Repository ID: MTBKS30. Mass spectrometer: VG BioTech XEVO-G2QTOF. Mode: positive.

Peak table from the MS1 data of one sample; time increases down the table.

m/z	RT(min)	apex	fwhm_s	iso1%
355.100	3.54	9.1e2	2	-
191.142	3.54	6.4e2	1	-
627.163	3.54	6.3e2	1	42
371.149	3.55	8.1e2	0	-
627.171	3.55	7.6e2	2	35
219.100	3.55	4.9e2	2	-
251.136	3.55	4.3e2	1	-
709.200	3.55	7.9e2	1	-
442.237	3.55	4.9e2	1	-
319.084	3.55	4.3e2	3	-
173.132	3.55	9.0e2	3	-
237.186	3.55	6.7e2	3	-
209.119	3.56	4.9e2	1	-
181.049	3.56	6.4e2	3	-
249.112	3.56	6.1e2	2	-
620.253	3.56	6.0e2	2	-
249.147	3.56	5.3e2	2	-
463.154	3.56	7.2e2	1	-
709.194	3.56	6.9e2	2	-
636.244	3.56	6.1e2	2	-
355.106	3.56	1.0e3	2	24
319.078	3.57	4.4e2	1	-
668.244	3.57	4.7e2	1	-
627.154	3.57	5.4e2	1	-
147.117	3.57	4.5e2	4	-
330.133	3.58	5.6e2	2	-
400.220	3.58	5.0e2	1	-
625.178	3.58	6.4e2	2	37
595.157	3.58	5.0e2	1	-
209.117	3.58	7.4e2	3	18
312.123	3.59	5.8e2	3	-
173.059	3.59	5.8e2	2	-
219.103	3.59	6.6e2	4	-
760.302	3.59	6.1e2	3	39
781.233	3.59	6.1e2	1	-
383.139	3.59	4.3e2	1	-
217.086	3.59	6.2e2	2	-
266.114	3.59	5.5e2	1	-
330.114	3.60	8.5e2	1	-
236.188	3.60	6.9e2	1	-
355.100	3.60	8.3e2	2	-
235.096	3.60	9.7e2	3	-
383.152	3.60	6.2e2	2	-
665.245	3.60	6.5e2	2	-
419.169	3.60	9.5e2	2	-
781.238	3.61	7.3e2	1	38
219.100	3.61	5.9e2	2	-
266.109	3.61	5.8e2	1	-
330.108	3.61	5.7e2	2	-
418.159	3.61	5.6e2	1	-
409.117	3.61	4.2e2	1	-
522.194	3.61	1.1e3	2	-
355.113	3.61	4.6e2	1	-
665.241	3.61	4.6e2	2	-
330.119	3.62	6.9e2	1	29
133.101	3.62	5.6e2	4	15
191.142	3.62	1.3e3	3	-
368.176	3.62	5.9e2	2	-
173.059	3.62	5.3e2	1	-
111.019	3.62	4.4e2	1	-
402.159	3.62	8.6e2	1	-
620.253	3.63	7.0e2	4	-
158.961	3.63	1.1e3	13	-
223.133	3.63	4.8e2	3	-
648.213	3.64	5.8e2	3	-
449.107	3.64	1.2e3	3	20
610.196	3.64	5.8e2	1	41
391.077	3.64	7.7e2	1	-
667.220	3.64	1.0e3	2	52
610.204	3.64	4.9e2	2	-
393.074	3.65	6.3e2	3	-
391.071	3.65	6.2e2	2	-
604.255	3.65	4.7e2	2	-
624.284	3.67	8.6e2	6	57
637.250	3.67	7.1e2	3	-
665.201	3.67	6.0e2	3	-
588.256	3.67	5.7e2	3	-
622.270	3.67	5.0e2	3	-
391.086	3.67	1.4e3	2	-
355.103	3.67	9.0e2	4	-
183.137	3.67	5.2e2	4	-
375.066	3.67	4.3e2	2	-
307.129	3.68	1.1e3	2	17
373.066	3.68	6.6e2	3	-
665.218	3.68	5.8e2	1	-
414.179	3.68	5.0e2	1	26
181.124	3.68	5.1e2	3	-
407.072	3.68	8.9e2	2	-
368.113	3.68	4.3e2	1	-
735.332	3.69	7.3e2	2	50
625.151	3.69	1.2e3	1	-
145.028	3.69	5.4e2	2	-
225.148	3.69	9.5e2	2	-
694.229	3.69	4.5e2	0	-
588.275	3.69	5.2e2	1	38
414.174	3.69	5.0e2	2	-
626.162	3.69	4.4e2	2	-
434.202	3.69	7.7e2	1	-
355.107	3.69	7.2e2	1	-
207.066	3.69	4.3e2	2	-
357.140	3.69	4.5e2	1	-
455.135	3.70	5.6e2	1	-
538.208	3.70	5.0e2	1	-
434.196	3.70	6.0e2	1	-
664.215	3.71	1.4e3	1	-
202.125	3.71	4.5e2	1	-
343.128	3.71	4.3e2	1	-
387.202	3.71	8.2e2	5	-
515.225	3.71	4.3e2	2	-
227.127	3.71	4.3e2	1	-
357.146	3.71	9.8e2	2	-
233.117	3.71	6.3e2	1	-
373.068	3.71	6.2e2	4	-
612.179	3.71	5.1e2	0	-
169.122	3.71	4.5e2	1	-
432.259	3.72	4.5e2	3	-
588.265	3.72	1.0e3	3	-
209.116	3.72	9.1e2	1	-
208.143	3.72	4.4e2	3	-
147.116	3.72	4.3e2	2	-
209.153	3.72	8.3e2	3	-
163.111	3.72	6.6e2	3	-
393.079	3.72	4.3e2	2	-
195.139	3.72	6.1e2	1	-
425.154	3.72	4.7e2	2	25
233.121	3.72	6.7e2	1	-
706.248	3.72	5.5e2	1	-
130.966	3.72	5.2e2	3	-
202.123	3.73	7.4e2	2	21
223.133	3.73	7.2e2	4	-
425.162	3.73	4.7e2	2	24
191.107	3.73	7.0e2	3	-
391.077	3.73	1.1e3	3	-
588.274	3.73	6.6e2	1	-
933.285	3.73	4.4e2	0	-
836.289	3.73	4.3e2	1	-
220.152	3.73	8.9e2	3	-
664.195	3.73	6.7e2	1	-
549.249	3.73	5.9e2	1	-
110.020	3.73	5.4e2	10	-
630.210	3.74	4.9e2	1	-
195.138	3.74	8.3e2	2	-
613.167	3.74	6.5e2	2	-
624.276	3.74	4.5e2	1	-
417.160	3.74	7.6e2	1	-
623.233	3.74	4.5e2	2	-
401.158	3.75	7.6e2	2	-
613.157	3.75	4.3e2	1	-
355.101	3.75	6.9e2	2	-
664.213	3.75	6.5e2	1	54
209.118	3.75	1.4e3	4	-
519.207	3.75	5.2e2	1	-
197.116	3.75	4.5e2	1	-
523.190	3.75	4.2e2	1	-
1099.417	3.75	8.5e2	2	-
933.265	3.75	8.5e2	1	-
549.245	3.75	8.3e2	1	-
265.106	3.75	5.3e2	1	-
441.252	3.76	1.0e3	2	-
417.176	3.76	9.1e2	2	-
243.177	3.76	6.9e2	1	-
933.283	3.76	4.5e2	2	-
636.248	3.76	7.7e2	4	-
227.127	3.76	6.9e2	2	-
438.232	3.76	5.3e2	3	-
549.255	3.76	5.1e2	1	-
449.109	3.76	1.1e3	2	-
422.151	3.76	8.0e2	1	-
365.132	3.76	6.4e2	1	-
1100.417	3.76	6.0e2	1	-
1099.436	3.76	5.3e2	1	-
589.207	3.76	4.8e2	1	-
191.141	3.76	4.5e2	1	-
217.073	3.77	9.9e2	4	-
174.076	3.77	8.7e2	3	-
85.029	3.77	8.4e2	3	-
816.327	3.77	7.7e2	1	38
211.061	3.77	6.9e2	2	-
191.144	3.77	6.2e2	3	-
527.234	3.77	1.4e3	3	29
842.288	3.77	1.0e3	2	-
215.128	3.77	6.1e2	2	-
438.239	3.77	5.9e2	2	-
359.174	3.77	4.7e2	0	-
127.039	3.77	1.5e3	3	-
247.081	3.77	7.7e2	2	-
457.160	3.77	6.8e2	2	27
501.093	3.77	6.3e2	2	-
414.223	3.77	5.9e2	1	-
396.195	3.77	5.1e2	2	-
503.090	3.77	5.0e2	3	-
549.181	3.77	4.7e2	1	-
137.096	3.77	1.4e3	3	-
789.375	3.77	1.1e3	2	28
233.139	3.77	1.1e3	2	-
245.139	3.77	8.8e2	2	-
806.405	3.77	6.5e2	1	-
133.050	3.77	1.3e3	2	-
115.039	3.77	8.6e2	3	-
229.071	3.77	7.3e2	2	-
827.332	3.77	6.2e2	2	36
843.306	3.77	5.0e2	2	56
1030.423	3.77	4.4e2	2	-
557.241	3.77	4.3e2	1	-
223.062	3.77	9.8e2	2	-
816.832	3.77	6.0e2	2	-
107.085	3.77	4.6e2	1	-
1030.445	3.77	4.4e2	2	-
339.106	3.78	8.7e2	1	-
223.059	3.78	8.2e2	3	-
227.129	3.78	6.7e2	1	-
417.156	3.78	1.3e3	3	-
689.286	3.78	1.2e3	2	-
414.165	3.78	8.4e2	2	-
557.250	3.78	6.2e2	2	-
589.198	3.78	6.5e2	2	-
611.255	3.78	5.8e2	3	-
501.081	3.78	4.6e2	2	-
808.336	3.78	4.2e2	1	-
277.093	3.78	9.4e2	3	-
339.111	3.79	9.4e2	1	-
179.070	3.79	4.4e2	2	-
449.113	3.79	8.4e2	1	-
572.276	3.79	1.3e3	1	-
611.173	3.79	8.1e2	1	-
245.136	3.79	4.9e2	1	-
251.127	3.79	4.5e2	1	-
339.106	3.80	8.4e2	1	-
664.213	3.80	5.2e2	1	-
582.322	3.80	4.9e2	1	-
360.168	3.80	4.8e2	2	-
414.162	3.80	4.5e2	1	-
523.189	3.80	4.5e2	2	-
208.141	3.80	4.3e2	1	-
517.138	3.80	5.6e2	2	-
1014.432	3.80	4.7e2	1	46
483.297	3.81	9.5e2	1	22
582.327	3.81	9.7e2	2	-
590.188	3.81	8.4e2	4	-
135.116	3.81	5.6e2	1	-
355.097	3.81	4.6e2	1	-
481.180	3.81	1.4e3	2	-
572.266	3.81	9.8e2	1	-
124.112	3.81	4.9e2	3	-
1044.384	3.81	4.8e2	1	48
133.102	3.81	4.5e2	1	-
372.206	3.81	4.7e2	1	-
153.126	3.81	4.3e2	3	-
355.103	3.81	4.6e2	2	-
401.157	3.82	6.2e2	3	-
191.142	3.82	4.6e2	2	-
793.252	3.82	4.4e2	1	-
705.228	3.82	4.3e2	1	70
664.212	3.82	9.7e2	1	36
534.252	3.82	4.6e2	1	-
684.266	3.82	4.6e2	1	-
517.132	3.82	6.4e2	2	-
756.419	3.82	6.3e2	1	-
590.176	3.82	5.3e2	2	46
189.127	3.82	1.1e3	8	16
664.201	3.82	9.1e2	2	-
1006.382	3.82	4.8e2	2	-
151.111	3.83	8.0e2	3	-
602.240	3.83	7.9e2	1	-
651.204	3.83	9.6e2	1	-
572.281	3.83	6.5e2	1	-
325.068	3.83	5.0e2	2	-
285.129	3.83	4.6e2	1	-
1044.378	3.83	5.8e2	1	-
986.309	3.83	5.1e2	4	-
678.215	3.83	4.8e2	1	-
191.142	3.84	4.4e2	1	-
980.415	3.84	4.3e2	1	-
227.116	3.84	1.0e3	3	26
1180.480	3.84	8.1e2	1	58
446.178	3.84	8.6e2	2	-
1180.455	3.84	1.2e3	2	-
602.238	3.84	1.1e3	1	36
301.621	3.85	7.4e2	1	-
836.285	3.85	6.4e2	2	-
158.961	3.85	8.7e2	4	-
387.198	3.85	7.2e2	3	-
666.237	3.85	5.3e2	1	-
1093.371	3.85	8.8e2	1	58
1094.398	3.85	8.4e2	2	-
980.385	3.85	8.1e2	2	-
425.150	3.85	7.6e2	1	-
1181.458	3.85	8.4e2	3	71
1296.399	3.85	8.3e2	1	-
1002.294	3.85	6.8e2	1	-
604.252	3.85	6.8e2	3	42
834.275	3.85	6.2e2	0	-
533.205	3.85	5.1e2	2	-
446.186	3.86	4.6e2	1	-
1095.409	3.86	4.4e2	1	-
365.135	3.86	4.9e2	2	-
652.220	3.86	1.4e3	1	-
425.157	3.86	8.8e2	2	-
1002.287	3.86	6.0e2	2	-
208.141	3.86	4.9e2	1	-
533.197	3.86	4.8e2	2	-
1298.394	3.87	4.6e2	1	-
573.265	3.87	8.4e2	1	-
1360.473	3.87	6.7e2	1	38
1112.426	3.87	7.3e2	2	-
425.152	3.87	5.8e2	1	-
634.221	3.87	5.6e2	1	-
834.275	3.87	8.1e2	1	-
649.151	3.88	7.9e2	2	-
652.232	3.88	7.1e2	1	-
1002.300	3.88	7.9e2	1	47
779.262	3.88	5.1e2	3	32
649.121	3.88	4.4e2	1	-
1182.335	3.88	4.4e2	1	-
1017.355	3.88	7.4e2	1	-
968.325	3.88	7.0e2	1	-
1037.427	3.88	5.2e2	1	-
1038.405	3.88	4.8e2	3	-
1037.407	3.89	4.2e2	2	-
969.346	3.89	1.1e3	1	40
634.218	3.89	6.1e2	2	-
443.214	3.89	4.8e2	1	-
1038.392	3.89	4.3e2	1	-
1259.371	3.89	7.6e2	1	-
429.175	3.89	6.9e2	1	-
778.276	3.89	5.1e2	1	-
1002.313	3.89	4.7e2	1	56
158.961	3.89	1.1e3	12	-
604.246	3.90	4.7e2	1	-
969.367	3.90	4.6e2	2	64
514.138	3.90	1.1e3	1	-
574.283	3.90	5.7e2	2	-
589.265	3.90	5.4e2	1	-
1018.299	3.90	5.0e2	1	-
662.256	3.90	4.3e2	1	-
652.213	3.90	1.0e3	1	-
648.149	3.90	8.7e2	2	-
466.108	3.90	4.3e2	1	-
178.058	3.91	5.6e2	2	-
182.081	3.91	1.4e3	3	-
1258.353	3.91	1.1e3	1	89
164.071	3.91	6.4e2	1	-
535.147	3.91	5.7e2	2	-
304.050	3.91	5.6e2	1	-
579.194	3.91	5.2e2	2	31
515.146	3.91	5.0e2	1	-
606.279	3.91	7.9e2	1	-
1125.381	3.91	6.7e2	1	-
627.174	3.91	7.9e2	3	-
343.082	3.91	7.6e2	1	37
606.269	3.91	7.4e2	1	-
625.291	3.91	6.9e2	2	28
631.196	3.91	5.0e2	1	-
662.246	3.91	4.5e2	1	38
429.167	3.91	7.0e2	2	-
483.191	3.92	4.2e2	0	-
207.135	3.92	1.1e3	1	-
588.256	3.92	9.1e2	2	-
613.166	3.92	5.0e2	3	-
514.148	3.92	1.3e3	3	-
625.278	3.92	6.1e2	1	52
130.965	3.92	4.4e2	8	-
1258.389	3.92	4.3e2	1	-
1180.459	3.92	1.1e3	2	-
588.275	3.92	8.3e2	2	-
777.240	3.92	6.1e2	1	-
1181.483	3.92	5.8e2	1	85
466.101	3.92	5.4e2	1	-
589.272	3.93	4.5e2	1	-
477.203	3.93	7.6e2	1	-
766.309	3.93	1.0e3	2	-
514.163	3.93	5.5e2	1	-
533.267	3.93	1.1e3	1	-
253.147	3.93	6.2e2	1	-
1181.438	3.93	5.0e2	1	-
571.222	3.94	8.0e2	1	-
316.141	3.94	5.9e2	1	-
483.201	3.94	5.7e2	2	-
363.141	3.94	1.3e3	3	-
768.321	3.94	9.4e2	1	47
1180.440	3.94	5.6e2	1	-
370.251	3.94	4.5e2	1	-
606.271	3.94	5.1e2	1	-
465.094	3.95	5.5e2	1	-
612.213	3.95	6.1e2	0	-
223.133	3.95	7.7e2	3	-
163.132	3.95	9.3e2	2	-
370.242	3.95	8.5e2	2	-
149.132	3.95	6.0e2	1	-
768.337	3.95	4.6e2	0	-
651.239	3.95	1.2e3	1	-
889.286	3.95	6.2e2	1	-
611.144	3.95	5.3e2	1	-
711.284	3.95	4.7e2	2	-
576.271	3.96	6.1e2	2	-
632.211	3.96	1.0e3	2	-
652.232	3.96	7.4e2	1	-
571.205	3.96	6.0e2	0	-
576.280	3.96	5.0e2	2	-
666.218	3.96	4.7e2	2	-
